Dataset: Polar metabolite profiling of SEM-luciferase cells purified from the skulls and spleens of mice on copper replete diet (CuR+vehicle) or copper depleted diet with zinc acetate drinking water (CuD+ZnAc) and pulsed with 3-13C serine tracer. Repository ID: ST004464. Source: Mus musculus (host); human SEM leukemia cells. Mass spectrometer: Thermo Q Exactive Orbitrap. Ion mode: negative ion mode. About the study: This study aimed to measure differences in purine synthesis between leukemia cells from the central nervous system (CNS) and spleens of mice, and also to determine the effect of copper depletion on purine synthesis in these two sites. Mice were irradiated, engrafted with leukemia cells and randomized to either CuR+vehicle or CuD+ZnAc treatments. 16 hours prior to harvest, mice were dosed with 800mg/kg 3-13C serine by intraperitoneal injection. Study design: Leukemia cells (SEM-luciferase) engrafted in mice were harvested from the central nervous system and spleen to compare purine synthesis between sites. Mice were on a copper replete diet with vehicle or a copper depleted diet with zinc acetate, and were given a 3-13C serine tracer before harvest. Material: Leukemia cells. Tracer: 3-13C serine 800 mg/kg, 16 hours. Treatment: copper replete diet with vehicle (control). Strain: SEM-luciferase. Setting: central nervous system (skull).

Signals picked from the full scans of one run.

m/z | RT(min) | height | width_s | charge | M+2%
377.074 | 6.75 | 2.4e5 | 18 | - | -
255.234 | 6.77 | 4.4e6 | 69 | - | -
132.057 | 6.77 | 4.1e6 | 6 | - | -
106.041 | 6.77 | 3.7e6 | 5 | - | -
109.041 | 6.77 | 2.4e6 | 5 | - | -
145.052 | 6.77 | 2.1e6 | 6 | - | -
379.071 | 6.77 | 1.6e6 | 12 | - | -
163.062 | 6.77 | 1.5e6 | 5 | - | -
175.063 | 6.77 | 1.3e6 | 8 | - | -
131.035 | 6.77 | 1.2e6 | 26 | - | -
88.988 | 6.77 | 1.2e6 | 56 | - | -
157.124 | 6.77 | 1.2e6 | 64 | - | -
173.094 | 6.77 | 9.5e5 | 18 | - | -
173.082 | 6.77 | 8.9e5 | 15 | - | -
395.065 | 6.77 | 7.6e5 | 14 | - | -
408.061 | 6.77 | 6.8e5 | 9 | - | -
168.019 | 6.77 | 5.7e5 | 15 | - | -
390.050 | 6.77 | 5.2e5 | 31 | - | -
173.046 | 6.77 | 5.1e5 | 40 | - | -
91.030 | 6.77 | 4.6e5 | 23 | - | -
237.125 | 6.77 | 4.3e5 | 40 | - | -
161.046 | 6.77 | 4.3e5 | 24 | - | -
81.046 | 6.77 | 3.8e5 | 24 | - | -
391.090 | 6.77 | 3.7e5 | 32 | - | -
495.081 | 6.77 | 3.7e5 | 20 | - | -
160.062 | 6.77 | 3.7e5 | 38 | - | -
154.063 | 6.77 | 3.5e5 | 17 | - | -
358.065 | 6.77 | 2.8e5 | 6 | - | -
108.004 | 6.77 | 2.7e5 | 18 | - | -
362.043 | 6.79 | 1.8e6 | 40 | - | -
351.075 | 6.79 | 1.7e6 | 12 | - | -
404.560 | 6.79 | 6.5e5 | 17 | - | -
201.052 | 6.79 | 5.8e5 | 17 | - | -
160.026 | 6.79 | 2.7e5 | 9 | - | -
381.050 | 6.81 | 3.3e6 | 31 | 1 | -
323.080 | 6.81 | 1.1e6 | 23 | - | -
277.038 | 6.81 | 1.1e6 | 15 | - | -
258.024 | 6.81 | 9.4e5 | 16 | - | -
95.980 | 6.81 | 7.9e5 | 52 | - | -
143.108 | 6.81 | 5.0e5 | 75 | - | -
103.060 | 6.81 | 4.6e5 | 14 | - | -
200.986 | 6.81 | 4.0e5 | 33 | - | -
247.995 | 6.81 | 3.3e5 | 21 | - | -
311.979 | 6.81 | 3.2e5 | 10 | - | -
198.005 | 6.81 | 3.2e5 | 15 | - | -
353.091 | 6.81 | 3.2e5 | 8 | - | -
140.036 | 6.81 | 2.8e5 | 25 | - | -
810.128 | 6.81 | 2.8e5 | 11 | - | -
248.080 | 6.81 | 2.6e5 | 17 | - | -
144.007 | 6.81 | 2.2e5 | 11 | - | -
331.055 | 6.83 | 1.2e6 | 13 | - | -
366.074 | 6.83 | 6.7e5 | 18 | - | -
369.086 | 6.83 | 6.1e5 | 15 | - | -
382.552 | 6.83 | 5.1e5 | 23 | - | -
96.978 | 6.83 | 4.8e5 | 48 | - | -
379.032 | 6.83 | 4.7e5 | 10 | - | -
108.992 | 6.83 | 3.7e5 | 39 | - | -
367.070 | 6.85 | 2.4e6 | 21 | - | -
349.015 | 6.85 | 1.3e6 | 18 | - | -
305.025 | 6.85 | 6.6e5 | 18 | - | -
272.023 | 6.85 | 6.4e5 | 22 | - | -
197.997 | 6.85 | 5.0e5 | 21 | - | -
449.076 | 6.85 | 4.8e5 | 25 | - | -
293.069 | 6.85 | 4.8e5 | 17 | - | -
364.055 | 6.85 | 3.8e5 | 43 | - | -
467.087 | 6.85 | 3.3e5 | 6 | - | -
263.066 | 6.85 | 3.1e5 | 18 | - | -
355.053 | 6.87 | 4.1e6 | 44 | - | -
808.125 | 6.87 | 2.1e6 | 16 | - | -
365.055 | 6.87 | 1.7e6 | 41 | 1 | -
413.073 | 6.87 | 1.5e6 | 14 | - | -
249.043 | 6.87 | 9.9e5 | 18 | - | -
135.024 | 6.87 | 7.8e5 | 24 | - | -
485.021 | 6.87 | 5.6e5 | 14 | - | -
342.981 | 6.87 | 4.5e5 | 21 | - | -
315.034 | 6.87 | 3.9e5 | 18 | - | -
321.064 | 6.87 | 3.5e5 | 13 | - | -
276.042 | 6.87 | 3.4e5 | 10 | - | -
303.059 | 6.87 | 3.2e5 | 6 | - | -
459.054 | 6.87 | 3.2e5 | 18 | - | -
295.996 | 6.87 | 3.0e5 | 7 | - | -
82.030 | 6.87 | 2.2e5 | 10 | - | -
339.075 | 6.89 | 3.3e6 | 31 | - | -
254.698 | 6.89 | 2.0e6 | 16 | 3 | -
349.040 | 6.89 | 9.8e5 | 21 | - | -
184.962 | 6.89 | 9.8e5 | 21 | - | -
134.048 | 6.89 | 9.3e5 | 72 | - | -
76.970 | 6.89 | 9.3e5 | 52 | - | -
403.030 | 6.89 | 5.5e5 | 22 | - | -
185.007 | 6.89 | 5.1e5 | 14 | - | -
607.996 | 6.89 | 4.4e5 | 17 | - | -
125.002 | 6.89 | 3.8e5 | 37 | - | -
78.959 | 6.89 | 3.8e5 | 8 | - | -
373.064 | 6.89 | 3.7e5 | 11 | - | -
101.036 | 6.89 | 2.8e5 | 28 | - | -
267.026 | 6.90 | 2.2e6 | 18 | - | -
336.063 | 6.90 | 1.9e6 | 25 | - | -
293.177 | 6.90 | 1.9e6 | 65 | - | -
491.095 | 6.90 | 1.6e6 | 13 | - | -
338.974 | 6.90 | 1.6e6 | 23 | - | -
437.072 | 6.90 | 1.2e6 | 16 | - | -
229.959 | 6.90 | 1.0e6 | 23 | - | -
431.059 | 6.90 | 1.0e6 | 9 | - | -
641.019 | 6.90 | 9.2e5 | 24 | - | -
171.007 | 6.90 | 5.4e5 | 29 | - | -
198.987 | 6.90 | 5.1e5 | 30 | - | -
606.976 | 6.90 | 4.5e5 | 14 | - | -
167.018 | 6.90 | 4.0e5 | 20 | - | -
348.056 | 6.90 | 3.7e5 | 21 | - | -
136.994 | 6.90 | 3.3e5 | 62 | - | -
354.058 | 6.90 | 2.7e5 | 7 | - | -
847.596 | 6.90 | 2.6e5 | 10 | - | -
308.068 | 6.92 | 2.8e6 | 36 | - | -
291.054 | 6.92 | 9.7e5 | 40 | - | -
86.025 | 6.92 | 5.3e5 | 48 | - | -
183.013 | 6.92 | 5.2e5 | 18 | - | -
74.007 | 6.92 | 4.0e5 | 21 | - | -
383.065 | 6.92 | 3.5e5 | 39 | - | -
126.969 | 6.92 | 2.6e5 | 17 | - | -
563.044 | 6.94 | 1.5e6 | 14 | 1 | -
809.127 | 6.94 | 6.6e5 | 23 | - | -
585.026 | 6.94 | 5.5e5 | 11 | - | -
513.077 | 6.94 | 5.2e5 | 15 | - | -
529.000 | 6.94 | 4.9e5 | 11 | - | -
457.053 | 6.94 | 4.7e5 | 11 | - | -
135.073 | 6.94 | 4.6e5 | 31 | - | -
503.006 | 6.94 | 3.8e5 | 15 | - | -
252.055 | 6.94 | 3.4e5 | 22 | - | -
389.068 | 6.94 | 3.3e5 | 6 | - | -
171.067 | 6.94 | 2.7e5 | 10 | - | -
199.983 | 6.96 | 4.1e6 | 61 | - | -
318.988 | 6.96 | 3.2e6 | 22 | 1 | -
80.965 | 6.96 | 2.2e6 | 60 | - | -
263.059 | 6.96 | 1.7e6 | 33 | - | -
365.994 | 6.96 | 1.5e6 | 28 | - | -
165.030 | 6.96 | 1.4e6 | 40 | - | -
185.969 | 6.96 | 1.3e6 | 22 | - | -
157.012 | 6.96 | 1.2e6 | 21 | - | -
104.007 | 6.96 | 1.1e6 | 21 | - | -
154.963 | 6.96 | 7.8e5 | 23 | - | -
337.049 | 6.96 | 7.6e5 | 21 | - | -
199.991 | 6.96 | 7.0e5 | 55 | - | -
341.020 | 6.96 | 7.0e5 | 17 | - | -
356.057 | 6.96 | 6.2e5 | 41 | - | -
340.079 | 6.96 | 4.8e5 | 33 | - | -
353.037 | 6.96 | 4.6e5 | 45 | - | -
359.025 | 6.96 | 3.9e5 | 18 | - | -
481.025 | 6.96 | 3.5e5 | 13 | - | -
329.074 | 6.96 | 3.5e5 | 8 | - | -
203.038 | 6.96 | 3.2e5 | 7 | - | -
131.018 | 6.96 | 3.1e5 | 18 | - | -
108.004 | 6.96 | 2.4e5 | 15 | - | -
310.068 | 6.98 | 1.3e6 | 34 | - | -
138.969 | 6.98 | 1.0e6 | 20 | - | -
338.079 | 6.98 | 1.0e6 | 22 | - | -
163.019 | 6.98 | 6.8e5 | 20 | - | -
299.063 | 6.98 | 5.0e5 | 15 | - | -
376.051 | 6.98 | 3.8e5 | 28 | - | -
377.036 | 6.98 | 3.7e5 | 22 | - | -
105.008 | 6.98 | 3.3e5 | 17 | - | -
139.976 | 6.98 | 3.2e5 | 14 | - | -
233.048 | 6.98 | 2.3e5 | 17 | - | -
88.041 | 7.00 | 1.6e6 | 25 | - | -
197.979 | 7.00 | 6.2e5 | 28 | - | -
307.068 | 7.00 | 4.4e5 | 36 | - | -
156.002 | 7.00 | 3.8e5 | 30 | - | -
226.001 | 7.00 | 3.3e5 | 10 | - | -
115.077 | 7.00 | 2.8e5 | 12 | - | -
156.031 | 7.00 | 2.6e5 | 15 | - | -
163.081 | 7.00 | 2.5e5 | 16 | - | -
151.981 | 7.00 | 2.4e5 | 9 | - | -
229.036 | 7.00 | 2.1e5 | 12 | - | -
336.329 | 7.02 | 1.2e6 | 60 | - | -
244.028 | 7.02 | 7.2e5 | 29 | - | -
135.037 | 7.02 | 6.6e5 | 25 | - | -
165.020 | 7.02 | 6.4e5 | 76 | - | -
369.015 | 7.02 | 4.9e5 | 31 | - | -
458.070 | 7.02 | 4.4e5 | 21 | - | -
185.009 | 7.02 | 4.0e5 | 10 | - | -
239.004 | 7.02 | 3.0e5 | 10 | - | -
141.020 | 7.04 | 6.7e5 | 21 | - | -
331.029 | 7.04 | 3.8e5 | 16 | - | -
125.003 | 7.04 | 3.6e5 | 9 | - | -
379.090 | 7.04 | 2.9e5 | 24 | - | -
405.008 | 7.04 | 1.9e5 | 8 | - | -
403.063 | 7.06 | 7.7e5 | 20 | - | -
143.072 | 7.06 | 2.8e5 | 8 | - | -
129.031 | 7.06 | 2.7e5 | 13 | - | -
297.245 | 7.06 | 2.5e5 | 7 | - | -
352.095 | 7.08 | 3.9e5 | 9 | - | -
163.020 | 7.08 | 3.4e5 | 10 | - | -
351.056 | 7.08 | 2.8e5 | 8 | - | -
353.055 | 7.10 | 2.1e6 | 38 | - | -
362.055 | 7.10 | 6.2e5 | 40 | - | -
337.332 | 7.10 | 3.7e5 | 53 | - | -
98.025 | 7.10 | 3.4e5 | 14 | - | -
269.132 | 7.10 | 3.3e5 | 8 | - | -
368.074 | 7.10 | 3.1e5 | 15 | - | -
166.055 | 7.12 | 1.7e6 | 20 | - | -
325.096 | 7.12 | 1.0e6 | 17 | - | -
352.058 | 7.12 | 5.3e5 | 36 | - | -
130.051 | 7.12 | 3.4e5 | 22 | - | -
316.982 | 7.12 | 2.8e5 | 8 | - | -
171.103 | 7.12 | 2.6e5 | 10 | - | -
197.980 | 7.13 | 4.1e5 | 13 | - | -
146.083 | 7.13 | 3.6e5 | 10 | - | -
210.034 | 7.13 | 2.8e5 | 24 | - | -
101.061 | 7.13 | 2.5e5 | 12 | - | -
207.031 | 7.13 | 2.4e5 | 12 | - | -
291.001 | 7.15 | 2.2e6 | 18 | 1 | -
189.022 | 7.15 | 1.5e6 | 10 | - | -
380.066 | 7.15 | 1.1e6 | 12 | - | -
380.053 | 7.15 | 1.1e6 | 5 | - | -
145.052 | 7.15 | 9.5e5 | 7 | - | -
313.024 | 7.15 | 6.8e5 | 12 | - | -
352.071 | 7.15 | 5.2e5 | 9 | - | -
333.046 | 7.15 | 4.3e5 | 8 | - | -
156.968 | 7.15 | 3.3e5 | 5 | - | -
476.162 | 7.15 | 3.2e5 | 8 | - | -
381.086 | 7.15 | 2.6e5 | 6 | - | -
187.062 | 7.15 | 2.3e5 | 10 | - | -
185.046 | 7.15 | 2.1e5 | 12 | - | -
192.989 | 7.17 | 1.2e6 | 16 | - | -
128.983 | 7.17 | 8.3e5 | 25 | - | -
191.040 | 7.17 | 8.3e5 | 67 | - | -
222.982 | 7.17 | 3.6e5 | 16 | - | -
198.005 | 7.17 | 2.9e5 | 16 | - | -
201.078 | 7.17 | 2.2e5 | 10 | - | -
536.048 | 7.19 | 1.1e6 | 13 | - | -
353.091 | 7.19 | 8.5e5 | 17 | - | -
220.984 | 7.19 | 8.1e5 | 14 | - | -
260.050 | 7.19 | 3.0e5 | 18 | - | -
373.079 | 7.19 | 2.6e5 | 7 | - | -
154.015 | 7.21 | 3.5e6 | 25 | - | -
290.993 | 7.21 | 1.1e6 | 22 | - | -
136.004 | 7.21 | 9.0e5 | 17 | - | -
247.995 | 7.21 | 6.0e5 | 14 | - | -
194.986 | 7.21 | 5.5e5 | 14 | - | -
275.048 | 7.21 | 4.4e5 | 12 | - | -
366.972 | 7.21 | 3.6e5 | 60 | - | -
354.058 | 7.21 | 3.1e5 | 9 | - | -
322.048 | 7.21 | 2.6e5 | 8 | - | -
157.037 | 7.23 | 4.4e6 | 18 | - | -
294.992 | 7.23 | 4.2e6 | 15 | 1 | 54
288.998 | 7.23 | 3.5e6 | 16 | - | -
213.982 | 7.23 | 2.4e6 | 41 | - | -
298.988 | 7.23 | 1.7e6 | 13 | - | -
421.077 | 7.23 | 1.6e6 | 15 | - | -
114.031 | 7.23 | 5.3e5 | 23 | - | -
305.000 | 7.23 | 4.8e5 | 18 | - | -
664.121 | 7.23 | 4.5e5 | 17 | - | -
331.048 | 7.23 | 3.9e5 | 16 | - | -
211.987 | 7.23 | 2.8e5 | 6 | - | -
250.029 | 7.23 | 2.3e5 | 5 | - | -
330.062 | 7.25 | 9.9e5 | 14 | - | -
271.068 | 7.25 | 4.1e5 | 25 | - | -
166.015 | 7.25 | 3.7e5 | 122 | - | -
350.055 | 7.25 | 3.0e5 | 14 | - | -
303.003 | 7.27 | 1.5e6 | 16 | - | -
229.977 | 7.27 | 9.5e5 | 78 | - | -
232.984 | 7.27 | 7.5e5 | 17 | - | -
257.037 | 7.27 | 7.2e5 | 18 | - | -
202.973 | 7.27 | 6.5e5 | 17 | - | -
391.068 | 7.27 | 6.2e5 | 24 | - | -
193.014 | 7.27 | 4.4e5 | 10 | - | -
279.038 | 7.27 | 3.9e5 | 26 | - | -
364.058 | 7.27 | 3.3e5 | 14 | - | -
327.058 | 7.29 | 3.3e6 | 37 | - | -
219.046 | 7.29 | 9.6e5 | 14 | - | -
343.053 | 7.29 | 7.1e5 | 13 | - | -
217.049 | 7.31 | 2.3e6 | 17 | - | -
351.039 | 7.31 | 1.1e6 | 24 | - | -
320.052 | 7.31 | 5.9e5 | 16 | - | -
334.059 | 7.31 | 5.1e5 | 31 | - | -
363.075 | 7.31 | 3.8e5 | 22 | - | -
323.044 | 7.33 | 1.1e6 | 13 | - | -
116.983 | 7.33 | 1.0e6 | 45 | - | -
199.805 | 7.33 | 7.9e5 | 25 | - | -
285.026 | 7.33 | 7.3e5 | 39 | - | -
248.055 | 7.33 | 6.2e5 | 23 | - | -
333.029 | 7.33 | 5.3e5 | 10 | - | -
385.064 | 7.33 | 5.1e5 | 16 | - | -
275.014 | 7.33 | 4.6e5 | 8 | - | -
289.038 | 7.35 | 4.3e6 | 18 | - | -
132.868 | 7.35 | 2.8e6 | 26 | - | -
311.063 | 7.35 | 2.2e6 | 20 | - | -
134.866 | 7.35 | 1.5e6 | 30 | - | -
318.053 | 7.35 | 1.4e6 | 18 | - | -
319.032 | 7.35 | 1.2e6 | 38 | - | -
341.074 | 7.35 | 9.7e5 | 15 | - | -
200.021 | 7.35 | 7.5e5 | 16 | - | -
305.033 | 7.35 | 7.2e5 | 20 | - | -
160.026 | 7.35 | 6.8e5 | 29 | - | -
245.008 | 7.35 | 5.7e5 | 11 | - | -
347.956 | 7.35 | 5.7e5 | 16 | - | -
320.094 | 7.35 | 5.5e5 | 23 | - | -
328.062 | 7.35 | 5.2e5 | 40 | - | -
239.004 | 7.35 | 4.1e5 | 13 | - | -
92.928 | 7.36 | 3.8e6 | 36 | - | -
288.042 | 7.36 | 1.2e6 | 11 | - | -
136.863 | 7.36 | 1.0e6 | 9 | - | -
267.073 | 7.36 | 4.8e5 | 8 | - | -
117.020 | 7.38 | 2.4e6 | 99 | - | -
170.834 | 7.38 | 2.1e6 | 18 | - | -
317.033 | 7.38 | 1.7e6 | 26 | - | -
246.058 | 7.38 | 1.4e6 | 46 | - | -
172.831 | 7.38 | 1.2e6 | 13 | - | -
396.972 | 7.38 | 1.0e6 | 11 | - | -
148.034 | 7.38 | 8.7e5 | 18 | - | -
313.034 | 7.38 | 6.7e5 | 7 | - | -
317.016 | 7.38 | 5.9e5 | 17 | - | -
382.966 | 7.38 | 5.8e5 | 29 | - | -
571.000 | 7.38 | 5.0e5 | 14 | - | -
307.032 | 7.38 | 4.4e5 | 13 | - | -
168.837 | 7.40 | 1.3e6 | 18 | - | -
185.010 | 7.40 | 8.8e5 | 21 | - | -
303.050 | 7.40 | 6.7e5 | 9 | - | -
193.024 | 7.40 | 4.6e5 | 22 | - | -
134.895 | 7.40 | 4.0e5 | 11 | - | -
145.028 | 7.44 | 1.3e6 | 9 | - | -
108.902 | 7.44 | 8.7e5 | 29 | - | -
144.995 | 7.44 | 7.9e5 | 15 | - | -
96.922 | 7.44 | 6.6e5 | 16 | - | -
175.042 | 7.44 | 4.1e5 | 7 | - | -
160.992 | 7.46 | 1.6e6 | 17 | - | -
227.016 | 7.46 | 5.6e5 | 18 | - | -
290.041 | 7.46 | 4.6e5 | 17 | - | -
94.925 | 7.48 | 3.0e6 | 24 | - | -
222.992 | 7.48 | 9.0e5 | 26 | - | -
346.047 | 7.48 | 4.5e5 | 22 | - | -
73.030 | 7.48 | 4.1e5 | 21 | - | -
347.044 | 7.50 | 2.2e6 | 25 | - | -
233.079 | 7.50 | 1.6e6 | 17 | - | -
217.030 | 7.50 | 1.2e6 | 9 | - | -
145.001 | 7.50 | 1.1e6 | 13 | - | -
175.010 | 7.50 | 5.5e5 | 9 | - | -
175.017 | 7.52 | 4.3e6 | 15 | - | -
219.052 | 7.52 | 3.4e6 | 32 | - | -
290.089 | 7.52 | 2.5e6 | 10 | - | -
175.015 | 7.52 | 2.0e6 | 17 | - | -
326.066 | 7.52 | 1.6e6 | 13 | - | -
244.024 | 7.52 | 1.4e6 | 29 | - | -
215.068 | 7.52 | 1.2e6 | 11 | - | -
275.055 | 7.52 | 7.0e5 | 10 | - | -
117.008 | 7.52 | 6.8e5 | 25 | - | -
214.013 | 7.52 | 5.5e5 | 9 | - | -
211.987 | 7.54 | 6.8e5 | 34 | - | -
182.995 | 7.54 | 6.5e5 | 9 | - | -
172.026 | 7.54 | 4.7e5 | 13 | - | -
345.028 | 7.56 | 2.0e6 | 16 | - | -
189.089 | 7.56 | 1.1e6 | 16 | - | -
91.718 | 7.56 | 5.6e5 | 7 | - | -
144.967 | 7.57 | 3.8e6 | 8 | - | -
198.983 | 7.57 | 9.2e5 | 15 | - | -
305.016 | 7.57 | 6.8e5 | 30 | - | -
374.043 | 7.57 | 5.9e5 | 18 | - | -
144.007 | 7.59 | 3.8e6 | 33 | - | -
196.986 | 7.59 | 2.9e6 | 21 | - | -
127.004 | 7.59 | 2.4e6 | 29 | - | -
161.036 | 7.59 | 9.9e5 | 53 | - | -
246.020 | 7.59 | 4.8e5 | 14 | - | -
216.994 | 7.61 | 3.8e6 | 25 | - | -
158.994 | 7.61 | 1.3e6 | 36 | - | -
344.032 | 7.61 | 6.8e5 | 15 | - | -
333.019 | 7.61 | 5.1e5 | 8 | - | -
329.033 | 7.63 | 2.4e6 | 16 | - | -
144.968 | 7.65 | 3.5e6 | 13 | - | -
72.943 | 7.65 | 1.8e6 | 16 | - | -
70.946 | 7.65 | 1.4e6 | 15 | - | -
140.984 | 7.65 | 7.3e5 | 16 | - | -
166.039 | 7.67 | 2.3e6 | 16 | - | -
147.021 | 7.67 | 2.3e6 | 21 | - | -
148.034 | 7.67 | 8.8e5 | 30 | - | -
187.026 | 7.67 | 8.1e5 | 34 | - | -
168.037 | 7.67 | 8.1e5 | 14 | - | -
74.940 | 7.67 | 7.0e5 | 22 | - | -
145.061 | 7.69 | 3.5e6 | 13 | - | -
215.033 | 7.69 | 3.0e6 | 38 | - | -
145.026 | 7.69 | 2.3e6 | 15 | - | -
391.034 | 7.69 | 1.7e6 | 10 | - | -
145.029 | 7.69 | 1.6e6 | 18 | - | -
201.018 | 7.69 | 1.5e6 | 11 | - | -
145.032 | 7.69 | 1.2e6 | 22 | - | -
178.976 | 7.69 | 8.9e5 | 25 | - | -
278.003 | 7.69 | 8.3e5 | 32 | - | -
86.001 | 7.69 | 7.1e5 | 24 | - | -
112.988 | 7.71 | 4.3e6 | 41 | - | -
163.074 | 7.71 | 2.2e6 | 14 | - | -
247.047 | 7.71 | 2.1e6 | 60 | - | -
175.040 | 7.71 | 1.4e6 | 6 | - | -
235.047 | 7.71 | 1.3e6 | 33 | - | -
175.008 | 7.71 | 1.2e6 | 10 | - | -
166.028 | 7.71 | 1.1e6 | 18 | - | -
439.150 | 7.71 | 9.2e5 | 18 | - | -
382.967 | 7.71 | 8.7e5 | 15 | - | -
162.843 | 7.71 | 7.1e5 | 16 | - | -
168.837 | 7.71 | 6.4e5 | 15 | - | -
278.999 | 7.73 | 2.9e6 | 25 | - | -
130.051 | 7.73 | 2.3e6 | 37 | - | -
74.025 | 7.73 | 1.4e6 | 8 | - | -
